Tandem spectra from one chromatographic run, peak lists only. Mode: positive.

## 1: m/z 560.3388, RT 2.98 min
mass	Height
89.055	78
124.077	21
133.084	100
134.085	14
151.039	18
155.095	50
177.109	93
199.122	14
221.142	35
225.147	15
233.078	28
243.146	13
281.171	14
305.134	21
323.151	14
335.185	19
337.106	69
338.105	20
349.164	42
351.175	38
418.257	17
538.340	13
539.361	16
549.820	13
557.239	15
557.305	22
557.815	16
558.311	14

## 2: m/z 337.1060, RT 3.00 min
mass	Height
181.051	3
301.182	3
335.181	62
337.105	100

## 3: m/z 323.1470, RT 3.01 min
mass	Height
99.042	3
113.059	3
135.112	2
137.066	2
157.056	2
163.037	2
165.121	2
167.073	2
171.114	2
179.103	4
189.092	2
189.138	2
204.106	2
205.127	2
215.124	2
223.126	2
225.039	2
225.098	2
231.136	2
261.170	2
270.169	4
273.070	2
289.148	2
303.187	2
321.137	5
321.172	2
321.197	2
323.147	100

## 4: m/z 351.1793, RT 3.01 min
mass	Height
105.029	4
131.082	4
135.115	3
165.058	3
167.061	3
168.077	4
181.049	4
183.104	3
189.128	4
195.107	5
216.949	3
221.118	6
234.170	4
235.093	51
236.101	4
252.119	4
258.119	4
291.123	4
293.131	23
294.140	4
316.190	5
333.219	5
335.179	6
344.711	3
349.159	37
349.201	19
349.250	5
351.181	100

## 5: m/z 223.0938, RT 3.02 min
mass	Height
95.044	5
99.041	7
109.094	5
133.059	4
137.028	8
137.096	6
150.089	6
165.140	4
166.119	6
176.100	11
177.046	7
187.110	6
189.006	8
192.079	6
200.960	6
205.118	4
206.826	4
220.108	8
223.092	100

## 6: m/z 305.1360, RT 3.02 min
mass	Height
85.064	2
89.058	2
97.061	2
106.030	1
121.103	2
140.054	1
141.076	1
150.959	2
165.092	2
168.077	1
177.142	1
180.073	1
186.970	2
191.074	2
196.080	3
221.114	1
234.069	1
239.017	1
247.131	2
250.153	1
269.097	2
276.118	1
280.181	2
285.118	2
288.185	2
297.150	2
303.115	4
305.137	100

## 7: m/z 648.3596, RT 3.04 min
mass	Height
87.040	8
89.056	6
133.084	18
144.074	7
177.110	15
210.126	6
254.148	6
305.137	16
305.173	6
335.155	8
337.104	73
338.111	7
349.166	7
365.112	6
365.142	6
365.194	14
367.208	11
381.184	5
407.166	6
417.225	6
443.197	23
444.199	10
645.353	7
645.881	12
646.281	6
646.387	9
646.857	6
648.362	100

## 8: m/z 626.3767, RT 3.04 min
mass	Height
177.112	8
367.211	4
443.205	5
622.028	4
623.030	100
624.035	33

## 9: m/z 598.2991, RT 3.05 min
mass	Height
184.071	80
185.074	4
283.156	4
337.104	5
595.339	12
596.311	5
596.342	7
598.298	100

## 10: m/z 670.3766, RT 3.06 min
mass	Height
81.029	7
83.040	7
89.056	15
133.083	9
155.075	8
177.108	16
181.049	9
188.102	10
221.138	8
232.130	7
309.176	9
337.088	6
340.730	6
345.138	7
353.162	7
365.203	7
369.185	7
391.211	7
410.154	6
415.989	6
531.336	7
653.290	6
657.388	6
667.362	17
667.874	9
668.360	14
668.402	15
670.377	100

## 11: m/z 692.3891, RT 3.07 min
mass	Height
133.083	6
147.078	5
177.109	23
311.128	5
315.208	5
325.852	5
337.085	5
347.123	6
349.201	7
351.181	5
351.213	13
353.222	5
365.193	9
367.216	7
375.136	5
379.254	5
407.207	5
458.422	5
461.250	5
483.196	7
545.308	5
557.183	6
585.694	5
689.912	10
690.280	5
690.363	6
690.418	10
692.386	100

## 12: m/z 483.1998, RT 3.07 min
mass	Height
101.055	5
139.077	5
153.053	4
189.110	6
193.130	5
210.111	5
223.095	6
224.140	4
239.028	4
265.138	4
283.123	6
313.154	4
321.143	4
365.166	4
382.218	4
393.223	4
427.225	5
439.156	4
446.226	4
463.270	4
463.288	4
465.240	5
468.188	4
480.257	15
481.204	16
481.242	45
481.272	31
483.198	100

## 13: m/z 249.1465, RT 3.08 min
mass	Height
83.081	3
93.067	2
95.082	3
97.097	2
112.991	3
123.033	3
139.035	2
151.104	3
153.032	3
168.035	3
173.091	5
174.977	2
177.057	2
179.001	2
196.062	3
204.103	4
205.121	2
208.075	2
209.125	2
213.098	3
215.065	2
221.082	2
231.095	3
232.171	3
234.155	3
236.116	3
241.117	3
249.145	100

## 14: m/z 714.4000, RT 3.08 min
mass	Height
83.043	12
95.048	9
133.064	11
133.081	10
143.070	9
167.070	12
177.100	8
199.132	10
305.178	11
343.131	9
349.210	10
353.171	9
365.229	9
371.236	10
383.197	16
399.199	9
411.240	9
435.230	14
467.137	10
543.718	10
550.346	9
636.325	11
679.331	10
711.393	22
711.922	21
712.395	16
712.440	15
714.394	100

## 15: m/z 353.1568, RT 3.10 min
mass	Height
81.062	4
109.058	5
113.057	5
123.041	4
125.053	4
129.050	3
139.069	4
153.089	7
167.068	4
167.091	4
177.124	3
213.127	4
215.151	3
221.121	3
225.115	4
234.079	4
243.104	3
288.079	4
291.125	5
291.200	3
315.194	8
318.860	4
333.125	4
335.214	6
351.139	5
351.181	32
351.213	55
353.157	100

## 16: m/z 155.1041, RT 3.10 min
mass	Height
81.065	6
87.073	5
93.065	4
95.043	8
95.080	55
97.984	7
99.078	18
109.097	30
110.102	6
111.072	5
113.054	9
119.082	14
127.106	8
131.049	7
132.059	7
137.096	28
138.047	6
140.054	13
155.104	100

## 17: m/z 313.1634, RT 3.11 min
mass	Height
105.030	7
107.043	11
107.083	6
123.078	6
125.056	8
133.060	6
133.078	7
149.057	100
177.085	6
186.064	5
192.108	5
200.155	5
207.133	6
208.087	5
213.150	5
217.151	6
225.113	6
229.057	5
237.097	6
250.113	5
276.200	6
277.109	5
277.150	8
282.117	5
293.218	6
294.168	7
311.220	9
313.165	13

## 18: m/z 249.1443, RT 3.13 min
mass	Height
93.018	6
93.066	4
109.096	5
119.081	5
133.093	5
145.017	5
147.081	4
147.115	8
160.016	5
173.100	5
179.033	4
180.068	4
183.027	4
184.064	3
187.073	4
189.167	4
191.073	6
191.118	4
196.075	3
204.084	6
209.071	4
211.131	4
227.037	4
228.087	4
235.127	5
247.040	4
247.086	4
249.144	100

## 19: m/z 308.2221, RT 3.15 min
mass	Height
85.059	5
95.043	4
99.076	5
121.093	4
125.056	9
135.076	4
135.122	5
155.117	6
163.111	8
165.132	4
167.074	6
179.126	6
205.122	5
206.157	5
212.126	4
225.109	4
229.087	4
249.136	4
271.168	4
282.049	4
290.208	9
291.162	7
291.191	6
293.144	4
297.144	4
306.154	6
306.205	7
308.224	100

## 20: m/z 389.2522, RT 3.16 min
mass	Height
133.100	3
139.077	2
141.086	3
143.101	4
167.067	3
180.137	3
181.084	4
190.053	3
217.155	3
235.087	5
250.079	3
251.120	3
272.102	3
273.049	3
301.123	3
305.073	3
307.095	3
310.156	3
319.112	4
327.127	2
337.107	4
342.219	3
351.127	3
353.210	3
375.218	3
387.180	7
387.225	6
389.252	100

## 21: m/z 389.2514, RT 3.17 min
mass	Height
93.070	2
125.096	6
127.069	3
143.111	2
144.113	2
153.052	2
155.106	4
173.098	2
183.120	2
201.162	2
204.138	2
212.935	2
235.102	3
251.128	2
259.077	3
291.193	3
304.127	2
307.172	3
309.113	3
319.112	3
334.102	2
343.144	2
353.230	3
354.248	2
370.165	2
387.174	5
387.232	3
389.251	100

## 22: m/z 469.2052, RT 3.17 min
mass	Height
85.059	7
110.030	6
149.058	7
166.092	5
167.073	5
203.139	5
209.113	6
211.094	5
221.151	6
223.129	7
225.076	8
261.109	7
265.140	9
302.188	5
331.115	6
350.653	5
351.175	15
351.209	8
353.686	5
373.092	5
407.240	5
409.222	6
451.236	6
451.276	5
466.240	8
466.289	9
467.261	99
469.203	100

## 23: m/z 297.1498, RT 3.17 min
mass	Height
99.077	17
126.058	9
165.092	8
178.076	8
185.128	8
191.070	8
194.170	8
199.074	23
201.126	8
202.078	15
205.088	8
209.059	8
211.071	23
222.072	13
223.079	17
224.179	9
225.094	9
237.091	42
239.107	9
250.091	9
263.141	9
278.178	10
279.141	75
281.170	8
285.074	10
295.149	15
295.183	12
297.151	100

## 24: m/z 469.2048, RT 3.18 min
mass	Height
133.081	3
137.093	3
149.070	3
171.101	3
237.112	4
247.170	3
251.087	3
251.130	4
265.136	5
267.117	4
275.133	2
277.140	3
283.148	2
311.094	3
365.198	3
367.208	3
387.218	3
431.275	4
432.947	3
433.262	3
449.254	5
451.213	5
466.228	6
466.279	3
467.190	8
467.261	30
467.333	3
469.205	100

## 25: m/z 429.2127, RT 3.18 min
mass	Height
99.041	4
139.069	10
167.070	5
187.125	4
190.116	4
197.078	4
197.161	5
209.118	4
217.150	6
223.122	5
227.128	6
227.165	6
228.137	5
229.157	6
232.123	4
233.076	8
239.125	6
253.101	5
327.180	10
368.119	5
393.262	5
409.223	4
411.085	4
427.193	100
429.210	39

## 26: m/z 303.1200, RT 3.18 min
mass	Height
95.045	10
107.085	9
111.076	13
121.094	9
123.083	9
137.092	7
139.068	7
153.091	6
155.028	6
162.112	6
167.107	9
183.102	6
185.117	7
206.084	12
220.173	6
223.123	7
231.015	6
234.074	6
242.122	7
243.095	6
245.080	10
255.039	7
267.191	7
283.083	6
295.108	7
297.137	8
301.176	8
303.119	100

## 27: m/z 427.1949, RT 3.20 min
mass	Height
95.081	4
109.061	4
125.090	4
152.112	3
153.087	7
167.073	4
167.105	3
173.129	6
177.089	4
181.086	6
189.113	4
199.135	3
212.983	3
213.115	6
221.156	3
247.167	5
269.120	3
306.164	5
307.106	5
371.231	3
375.220	3
386.230	3
393.231	5
407.209	3
412.206	3
425.210	16
425.253	26
427.193	100

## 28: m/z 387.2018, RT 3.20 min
mass	Height
121.062	11
143.069	16
147.084	11
153.053	10
167.077	10
175.093	10
179.067	21
179.116	13
223.127	11
227.132	11
231.097	11
247.127	11
254.117	14
264.128	10
270.155	11
296.150	12
307.099	17
316.107	11
317.853	16
323.086	12
331.162	10
337.110	12
369.176	11
369.226	11
385.150	14
385.211	11
385.234	12
387.202	100

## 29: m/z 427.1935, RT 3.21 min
mass	Height
123.085	2
125.097	3
139.071	3
141.086	3
153.085	2
169.084	4
177.051	2
187.063	2
205.118	2
209.074	2
209.144	2
211.096	3
213.143	2
223.130	2
239.090	4
245.141	2
254.140	2
291.195	2
322.147	2
374.194	2
389.205	2
394.187	2
408.249	2
411.195	2
425.163	3
425.208	9
425.254	13
427.194	100

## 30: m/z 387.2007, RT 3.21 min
mass	Height
101.057	61
111.077	67
125.092	87
137.057	74
143.068	55
143.103	52
167.072	46
175.096	95
189.106	54
193.154	56
211.093	40
211.134	52
213.112	100
223.106	43
227.131	46
259.082	39
263.118	39
285.192	41
327.118	47
337.108	40
339.106	41
349.206	41
351.186	40
352.216	48
355.207	53
369.193	71
385.177	79
385.226	40

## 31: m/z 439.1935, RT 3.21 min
mass	Height
99.039	3
153.088	4
163.105	2
177.094	3
199.077	2
209.077	3
225.115	3
233.074	5
237.110	3
249.151	2
250.171	3
251.135	3
253.106	3
265.145	2
283.188	3
304.127	2
306.164	3
323.148	3
363.064	2
377.205	2
381.207	2
399.207	2
401.269	3
421.217	3
436.226	4
437.248	33
437.285	11
439.196	100

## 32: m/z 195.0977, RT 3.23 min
mass	Height
90.055	5
106.067	6
107.084	7
109.098	14
112.038	5
113.058	8
128.011	5
135.040	14
137.058	5
137.096	5
138.979	8
148.118	6
149.079	6
160.124	5
162.064	7
167.100	9
168.076	8
175.146	7
178.084	5
179.079	14
182.073	7
184.089	8
185.026	5
185.078	8
195.098	100

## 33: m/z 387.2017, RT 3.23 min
mass	Height
123.083	7
125.058	9
125.091	20
127.075	8
135.083	10
143.067	11
155.102	7
157.087	8
171.102	9
179.081	8
189.114	12
199.103	7
203.137	9
211.167	9
213.115	9
217.082	11
217.141	9
227.099	7
227.124	12
231.137	9
272.141	7
275.122	8
282.251	7
327.170	8
367.202	16
373.217	8
385.206	7
387.200	100

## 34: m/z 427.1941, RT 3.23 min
mass	Height
85.059	2
121.099	3
123.078	2
125.094	2
141.089	2
156.010	3
171.097	2
175.107	1
206.128	2
207.101	3
223.094	1
255.132	2
271.121	2
279.138	2
313.137	2
335.221	1
340.184	2
371.173	1
395.242	3
401.188	1
407.233	2
411.204	2
412.693	2
424.277	1
425.145	2
425.213	13
425.250	7
427.194	100

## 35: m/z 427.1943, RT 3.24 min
mass	Height
85.057	4
91.052	4
125.091	6
147.045	4
205.117	5
209.151	5
213.172	5
217.155	5
241.138	4
251.097	4
275.200	5
277.116	4
283.153	4
286.174	4
337.157	4
351.222	5
389.237	4
409.105	7
409.251	6
418.012	5
425.216	100
427.193	91

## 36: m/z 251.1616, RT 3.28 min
mass	Height
83.081	5
93.066	4
108.047	3
147.116	5
151.108	4
157.049	4
163.029	7
164.124	5
168.982	4
173.045	7
174.049	5
193.138	6
204.107	3
208.167	3
215.064	5
220.105	4
221.074	4
222.068	4
228.062	6
229.051	3
229.112	5
232.074	4
234.123	4
236.140	4
243.114	4
251.160	100

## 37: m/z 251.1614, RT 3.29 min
mass	Height
83.004	1
95.083	3
111.072	2
121.095	2
155.108	2
159.115	2
169.054	2
170.975	2
179.076	2
186.111	1
191.100	4
191.135	2
193.087	2
195.064	1
197.998	2
205.122	2
207.102	1
207.138	2
208.129	1
216.028	2
216.097	3
226.962	2
232.097	2
234.153	3
235.168	2
237.088	2
239.117	2
251.162	100

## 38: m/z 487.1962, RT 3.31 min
mass	Height
95.079	4
134.064	5
137.059	6
146.092	4
150.054	5
175.044	4
185.093	8
189.113	6
191.079	5
193.087	8
219.098	5
225.111	5
251.175	6
261.102	14
282.127	5
297.130	10
302.104	4
307.152	9
325.143	100
326.150	22
328.123	6
419.141	4
421.147	5
431.245	9
484.268	6
485.233	63

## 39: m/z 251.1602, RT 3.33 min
mass	Height
93.060	4
107.080	4
130.998	5
136.078	7
151.145	4
153.087	4
159.054	6
177.054	4
183.051	5
189.127	4
191.102	5
192.149	8
208.132	4
209.073	7
211.060	4
212.109	6
215.043	4
215.134	5
216.143	5
216.187	4
218.023	7
229.090	6
231.092	6
238.099	10
247.123	6
249.061	10
249.116	9
251.161	100

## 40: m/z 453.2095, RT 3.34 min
mass	Height
209.076	9
265.102	8
335.181	21
393.230	10
394.229	6
433.235	4
450.253	10
451.267	100
453.211	96

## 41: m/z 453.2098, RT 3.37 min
mass	Height
235.092	2
261.107	3
309.158	3
335.182	7
433.258	2
450.258	4
451.266	47
453.210	100

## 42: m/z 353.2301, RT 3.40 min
mass	Height
93.065	2
95.043	2
123.075	2
133.102	2
161.075	2
163.072	2
167.109	2
173.131	2
183.099	2
201.115	2
219.134	2
223.132	2
227.123	2
231.085	2
231.171	2
233.121	2
249.156	2
258.091	2
293.174	2
305.716	2
333.203	4
335.191	2
335.221	4
337.212	2
338.203	2
351.185	7
351.210	11
353.230	100

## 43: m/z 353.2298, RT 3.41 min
mass	Height
165.091	4
175.149	2
177.125	4
181.080	2
201.093	3
203.101	2
209.116	7
211.999	2
217.196	2
232.099	2
241.114	2
242.111	2
269.052	2
273.149	2
279.163	2
285.141	2
293.179	3
295.156	2
303.070	2
319.196	2
333.202	5
334.165	2
335.190	2
343.164	3
345.157	2
351.211	25
351.427	2
353.230	100

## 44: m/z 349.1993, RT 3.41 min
mass	Height
135.075	1
135.121	1
143.073	1
147.081	2
149.090	1
171.055	1
173.112	2
173.126	2
175.145	1
181.081	2
189.079	1
192.123	1
194.077	1
249.149	1
251.125	1
261.041	1
291.156	3
293.181	1
293.211	1
295.133	1
295.228	2
313.175	1
320.165	1
327.188	2
329.224	1
347.148	16
347.186	4
349.199	100

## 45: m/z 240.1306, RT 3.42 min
mass	Height
105.029	20
117.087	12
163.073	100
164.077	9

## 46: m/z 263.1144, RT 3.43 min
mass	Height
261.109	100
263.116	28

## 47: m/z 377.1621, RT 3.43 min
mass	Height
197.081	5
258.101	100
259.104	6
295.085	5

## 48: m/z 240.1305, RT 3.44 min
mass	Height
105.029	21
117.087	12
163.073	100
164.077	9

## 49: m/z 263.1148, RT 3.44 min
mass	Height
261.109	100
263.115	31

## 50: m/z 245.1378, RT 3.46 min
mass	Height
81.058	8
83.081	6
95.080	13
97.094	10
99.039	6
125.092	16
128.061	6
129.065	6
133.085	7
136.078	7
149.013	7
149.093	13
150.148	9
161.969	9
168.152	11
169.054	6
169.082	6
172.101	7
182.054	9
184.069	11
185.154	12
189.106	30
192.067	10
209.148	8
210.145	7
226.122	11
227.109	8
245.138	100

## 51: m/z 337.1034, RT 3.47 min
mass	Height
92.045	1
95.082	1
103.066	1
123.041	2
124.046	2
129.053	3
139.045	2
155.088	1
161.098	2
176.071	1
181.061	2
183.105	2
191.104	2
195.119	1
198.011	1
202.128	2
225.192	1
226.063	2
245.097	1
252.140	1
255.091	1
258.102	1
277.180	2
278.165	2
284.057	2
335.191	5
335.223	12
337.103	100

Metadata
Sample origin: Homo sapiens
MS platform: maXis
Study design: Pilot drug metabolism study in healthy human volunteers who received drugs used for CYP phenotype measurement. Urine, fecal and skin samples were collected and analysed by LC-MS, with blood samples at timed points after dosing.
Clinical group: healthy
Material: skin
Dataset: DrugMetabolism
